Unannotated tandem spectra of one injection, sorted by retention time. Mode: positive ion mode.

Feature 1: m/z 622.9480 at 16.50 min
- mid [4-15%]: 171.0012 / 562.9896
- high [15-50%]: 166.1284 / 216.0949 / 216.9214 / 226.9599 / 343.1460 / 352.9119 / 427.1199 / 575.2906 / 577.2307 / 607.6645
- top [50-100%]: 622.9442

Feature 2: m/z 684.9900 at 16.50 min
- high [15-50%]: 117.0934 / 345.2848 / 393.0924 / 435.0196 / 481.0109 / 540.9637
- top [50-100%]: 158.9612 / 243.9326 / 337.2585 / 645.1556 / 645.4131 / 659.4138 / 659.6397 / 668.2115 / 670.7251 / 676.7798 / 682.5757

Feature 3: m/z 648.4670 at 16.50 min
- high [15-50%]: 240.9623 / 566.9219
- top [50-100%]: 122.9781 / 317.8827 / 382.1308 / 407.0026 / 626.4432 / 627.4088 / 638.2054

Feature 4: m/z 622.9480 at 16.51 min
- high [15-50%]: 216.9129 / 216.9309 / 226.9582 / 300.9607 / 381.1195 / 391.6669 / 533.3184 / 541.9349 / 547.3378 / 621.3275
- top [50-100%]: 189.0548 / 463.1308 / 470.0861 / 581.4909 / 610.5960 / 622.9430

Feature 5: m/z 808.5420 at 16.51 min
- low [0-4%]: 226.9518 / 226.9596 / 254.1051 / 392.3577 / 415.7902 / 536.8508 / 549.0721 / 559.1952 / 568.8780 / 635.1797 / 645.3972 / 681.4579 / 702.9896 / 716.9412 / 721.2191 / 721.6425 / 723.6616 / 744.1360 / 745.2217 / 754.0192 / 766.9578 / 771.8436 / 784.2447 / 786.2339 / 788.1861 / 789.1853 / 791.2572 / 791.7578 / 800.2342
- top [50-100%]: 808.5449

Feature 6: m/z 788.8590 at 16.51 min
- low [0-4%]: 344.9455 / 386.0371 / 430.9125 / 431.9230 / 465.2329 / 508.7567 / 532.8651 / 584.9310 / 641.0795 / 664.0717 / 718.9880 / 723.8182 / 727.3510 / 737.5186 / 749.8145 / 772.9753 / 773.6678 / 776.4667
- mid [4-15%]: 226.9567 / 459.6525 / 496.2715 / 634.1801 / 661.7842
- top [50-100%]: 788.8677

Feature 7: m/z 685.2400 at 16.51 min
- high [15-50%]: 115.0727 / 211.1132 / 218.9162 / 224.1154 / 227.9540 / 245.1046 / 307.1019 / 372.7542 / 413.9872 / 430.9189 / 509.7999 / 539.8176 / 550.9214 / 574.8353 / 583.4697 / 587.9341 / 614.3040 / 641.6008 / 641.9473 / 667.1022 / 670.9385 / 671.1849
- top [50-100%]: 210.9900 / 226.9509 / 362.9369 / 371.2634

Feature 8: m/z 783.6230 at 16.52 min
- high [15-50%]: 226.9595 / 237.0748 / 242.1070 / 597.8990 / 673.4305 / 699.3472 / 707.4370 / 724.9987 / 743.6627 / 756.6742
- top [50-100%]: 685.2000

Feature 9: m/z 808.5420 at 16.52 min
- low [0-4%]: 288.0406 / 386.9370 / 400.8518 / 445.3170 / 458.9451 / 536.9820 / 557.1476 / 568.3918 / 685.2460 / 692.7585 / 694.4133 / 707.7148 / 721.4836 / 724.4786 / 739.2779 / 740.6351 / 749.8176 / 752.5948 / 768.9390 / 776.5298 / 784.8368 / 785.5255 / 785.8194 / 786.2154 / 789.8854 / 791.2341 / 796.7445 / 798.5737
- mid [4-15%]: 791.5448 / 791.7656 / 803.6776
- top [50-100%]: 808.5453

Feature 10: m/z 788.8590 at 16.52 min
- low [0-4%]: 137.0531 / 347.9555 / 364.9334 / 380.9145 / 391.8049 / 393.2990 / 424.2809 / 432.9368 / 447.9038 / 447.9279 / 468.9607 / 498.9168 / 584.8877 / 611.8823 / 628.6583 / 667.3571 / 669.6213 / 679.1450 / 684.9357 / 697.6839 / 699.1972 / 729.9704 / 743.4379 / 744.4036 / 745.1451 / 761.8812 / 768.7402
- mid [4-15%]: 454.9822 / 610.4551 / 666.2799 / 758.2427 / 776.6755
- top [50-100%]: 788.8583

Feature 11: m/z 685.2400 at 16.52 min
- high [15-50%]: 218.9202 / 243.9379 / 346.0218 / 357.0424 / 413.8959 / 414.8539 / 414.9578 / 542.4022 / 547.6089 / 580.3458 / 596.1517 / 666.5005 / 672.4647
- top [50-100%]: 111.1177 / 226.9492 / 430.9211 / 610.1634 / 668.2078

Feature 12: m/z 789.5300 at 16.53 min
- low [0-4%]: 392.9172 / 448.9178 / 450.8780 / 549.1713 / 617.2712 / 669.9366 / 696.7114 / 700.3954 / 749.4439 / 749.5245 / 767.1676 / 775.5035 / 783.5333
- mid [4-15%]: 535.0714 / 696.9667 / 717.4792 / 765.7307
- high [15-50%]: 772.7806
- top [50-100%]: 789.5409

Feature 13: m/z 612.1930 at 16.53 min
- high [15-50%]: 212.1102 / 232.0886 / 273.1410 / 274.1152 / 279.1492 / 305.1736 / 358.0702 / 425.2804 / 430.4185 / 449.1364 / 473.2417 / 490.0594 / 493.1153 / 553.5436 / 554.6776 / 556.4706 / 566.4594 / 571.4944 / 571.5875 / 572.5154 / 601.3375
- top [50-100%]: 409.0816 / 596.3967

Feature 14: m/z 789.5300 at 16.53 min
- low [0-4%]: 382.0948 / 420.9394 / 449.9113 / 538.5493 / 680.9407 / 703.7188 / 706.3055 / 708.9565 / 714.3970 / 742.5432 / 755.5522 / 756.5282 / 774.5092
- mid [4-15%]: 684.2473 / 707.4014 / 767.2126 / 776.8562 / 777.8788
- top [50-100%]: 789.5230

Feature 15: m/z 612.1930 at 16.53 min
- high [15-50%]: 200.9562 / 226.9563 / 254.9471 / 338.9149 / 415.1371 / 429.9362 / 436.9444 / 583.9697
- top [50-100%]: 281.1914 / 282.1884 / 282.9959 / 307.8370 / 341.1107 / 408.9526 / 546.3632 / 571.4650 / 589.3889

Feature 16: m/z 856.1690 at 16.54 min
- mid [4-15%]: 173.1512 / 226.9495 / 232.1002 / 242.9337 / 341.4169 / 360.3021 / 362.9293 / 402.9109 / 430.9062 / 432.8654 / 440.8890 / 448.8726 / 516.8081 / 534.7878 / 538.8730 / 555.8748 / 583.8708 / 583.8869 / 633.8102 / 637.9178 / 668.8584 / 702.8576 / 708.8760 / 816.8523 / 826.7852 / 836.7960 / 840.3222
- high [15-50%]: 288.9273 / 447.9059
- top [50-100%]: 856.1708

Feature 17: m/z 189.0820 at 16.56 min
- mid [4-15%]: 65.0371 / 84.9656 / 88.9575 / 106.9190 / 107.0608 / 107.0669 / 107.9012 / 107.9093 / 108.0623 / 108.9240 / 113.9669 / 121.0782 / 129.1190 / 131.0582 / 131.0670 / 148.0797 / 148.1100 / 159.0969 / 160.1153 / 172.0820
- high [15-50%]: 105.0482 / 122.0805 / 149.0693 / 173.0966 / 173.1108 / 175.0880
- top [50-100%]: 106.0649

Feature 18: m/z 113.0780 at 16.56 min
- high [15-50%]: 70.0691 / 83.0654 / 84.0745 / 89.9312 / 91.0106 / 91.0203 / 97.0759 / 100.9579 / 101.9418 / 111.0915
- top [50-100%]: 56.0537 / 84.0676 / 84.0830 / 103.9481

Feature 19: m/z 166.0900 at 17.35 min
- mid [4-15%]: 65.9979 / 79.0514 / 84.9679 / 88.9486 / 88.9571 / 92.0464 / 103.0567
- top [50-100%]: 84.9597

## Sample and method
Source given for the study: cover crops
Preparation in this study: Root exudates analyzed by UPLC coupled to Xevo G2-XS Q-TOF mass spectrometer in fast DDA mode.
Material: root exudate
Study: CoverCrop RootExudates LCMS/MS DDA
